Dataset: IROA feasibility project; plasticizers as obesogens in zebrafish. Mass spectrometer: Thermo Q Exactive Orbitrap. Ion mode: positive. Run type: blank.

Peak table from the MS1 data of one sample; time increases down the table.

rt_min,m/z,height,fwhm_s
10.66,239.164,1.9e4,2
10.66,135.080,1.7e4,3
10.66,106.992,1.6e4,3
10.66,83.037,4.4e4,2
10.66,251.162,2.3e4,4
10.66,157.084,1.6e4,2
10.67,95.044,1.2e5,254
10.67,601.187,5.3e4,2
10.67,155.143,4.8e4,14
10.67,102.061,9.3e4,10
10.67,90.507,5.9e4,7
10.68,73.532,5.9e4,2
10.69,181.122,2.9e4,5
10.69,115.075,2.5e4,8
10.69,123.080,5.2e4,6
10.69,215.127,3.3e4,4
10.69,213.185,1.7e4,2
10.69,140.010,3.0e4,38
10.69,211.132,2.1e4,3
10.69,370.245,1.8e4,15
10.70,236.162,4.1e4,12
10.70,90.550,2.9e4,4
10.70,90.503,5.9e4,4
10.71,83.517,6.4e4,2
10.71,167.070,5.2e4,3
10.71,183.116,2.5e4,2
10.72,178.614,1.8e4,17
10.73,73.532,6.7e4,2
10.73,214.180,4.0e4,11
10.73,327.141,2.7e4,2
10.73,199.180,2.3e4,57
10.73,351.213,1.7e4,2
10.73,99.014,6.0e4,33
10.73,245.165,4.7e4,3
10.73,139.075,1.7e4,7
10.73,210.185,3.1e4,2
10.73,250.177,1.8e4,2
10.74,178.111,5.7e4,57
10.75,102.007,9.2e4,5
10.75,541.395,3.6e4,4
